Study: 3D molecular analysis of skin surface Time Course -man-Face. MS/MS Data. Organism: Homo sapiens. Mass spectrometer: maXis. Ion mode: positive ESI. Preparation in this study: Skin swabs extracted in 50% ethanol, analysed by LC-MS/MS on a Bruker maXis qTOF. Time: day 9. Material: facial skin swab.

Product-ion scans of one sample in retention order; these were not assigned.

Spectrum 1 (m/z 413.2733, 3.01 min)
139.1784 10
169.0166 49
177.1650 66
191.0709 67
223.2632 10
239.9657 28
288.9384 100
313.8635 43
317.0096 10
344.1592 56
370.0312 59
370.0733 72
371.0269 87
372.1476 56
375.1947 51
389.8853 57
393.1856 64
411.4040 69

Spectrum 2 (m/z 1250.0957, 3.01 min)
92.8849 39
116.1169 43
330.1411 31
397.1817 29
527.0867 24
550.9472 32
640.7227 20
783.3444 18
856.0529 22
877.8998 23
924.8571 28
929.6329 20
944.0056 100
944.0951 20
944.9515 28
945.0029 18
945.0653 36
958.6628 17
961.9996 25
962.2589 26
973.0378 18
981.6680 21
993.7151 33
1017.8457 44
1022.7664 18
1044.7346 17
1070.2739 22
1097.3279 16
1103.6333 31
1108.1207 25
1147.1711 25
1147.9398 47
1177.4200 16
1183.8800 18
1185.1704 22
1214.6364 18

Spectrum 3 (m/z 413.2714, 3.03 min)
98.9762 24
129.0547 24
135.0027 14
142.9561 20
157.0867 10
164.9482 20
242.0177 34
275.0066 23
290.6975 25
293.2106 22
295.1941 24
301.1378 28
302.1801 25
311.2321 12
316.0010 18
331.9161 15
335.2021 16
369.0217 15
370.0356 19
370.7213 24
371.0333 27
373.1741 19
378.0691 19
393.2178 21
413.2672 100

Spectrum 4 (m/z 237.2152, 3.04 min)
167.9164 35
169.0506 43
179.0699 54
219.2138 62
235.1316 42
235.1743 100

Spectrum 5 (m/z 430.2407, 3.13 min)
99.0428 17
147.8481 2
167.9754 4
216.1245 16
217.1203 11
242.1506 15
249.1754 11
279.9693 11
298.2002 7
312.3104 10
370.8816 10
385.1875 15
387.1235 12
425.9421 9
430.2431 100

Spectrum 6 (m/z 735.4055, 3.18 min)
107.9754 87
163.1380 87
189.1171 89
298.2173 87
384.0126 65
386.8572 57
402.0995 11
504.8940 65
507.2760 87
555.4598 57
623.0273 98
672.0807 72
676.6445 83
687.3725 100
694.8547 85
697.5856 89
731.6129 37
733.5415 63
735.3974 61

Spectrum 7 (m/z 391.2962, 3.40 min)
149.0203 100
150.0282 52
151.0661 33
167.0359 62
251.0106 29
297.8979 32
311.1650 29
315.9687 38
355.2954 34
389.2449 32

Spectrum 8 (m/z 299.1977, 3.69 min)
104.0349 46
155.0326 42
156.9492 39
205.0544 38
257.2425 100
258.2419 28
275.2518 34
284.0536 29
285.2524 24
295.0191 26
297.1630 40
297.1973 24
297.2418 37
299.1935 33

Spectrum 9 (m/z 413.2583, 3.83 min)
158.9679 79
165.0476 45
177.1094 74
200.9258 60
203.0671 72
209.1475 74
217.0441 70
293.1761 49
294.9474 60
299.8246 40
301.2186 26
320.8840 74
339.2036 89
351.8821 26
356.2075 100
357.2563 81
359.2491 43
371.1807 57
405.2667 92

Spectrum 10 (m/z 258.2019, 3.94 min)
109.1035 94
121.1022 91
145.1249 81
191.1590 79
195.0893 100
196.1360 28
211.0429 83
213.1618 89
215.0139 53
216.2063 94
219.2105 79
230.7933 11
239.1955 96
256.1130 23
256.3010 96

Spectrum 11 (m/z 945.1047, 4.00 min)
114.8954 13
189.0705 63
210.1734 11
226.9541 50
280.2290 26
513.9636 13
522.1994 96
546.8343 54
584.0475 100
597.7732 37
621.4136 74
635.1124 22
708.3557 78
732.1781 63
739.4287 46
744.9920 61
748.0373 85
762.9335 74
773.6857 35
789.9354 100
790.0081 89
791.7937 37
810.2982 65
823.1186 57
831.5052 50
833.9348 63
851.0692 48
879.8643 96
886.1807 17
890.5646 100
898.5533 74
939.6907 43
942.1022 61

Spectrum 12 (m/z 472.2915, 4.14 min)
150.0574 28
158.8877 30
159.0709 30
183.0681 28
201.1149 35
216.1244 20
235.0977 22
258.0598 31
259.0038 20
269.9468 17
270.3132 17
294.9270 25
328.9706 19
329.0356 19
331.2198 17
336.9494 8
348.9235 23
354.2645 23
364.1093 14
392.8109 24
407.2164 27
413.2690 23
414.2673 31
421.1989 18
423.8541 20
426.8712 26
432.2254 25
439.2300 17
443.1932 26
446.8460 15
469.3137 38
470.3503 20
472.2845 100
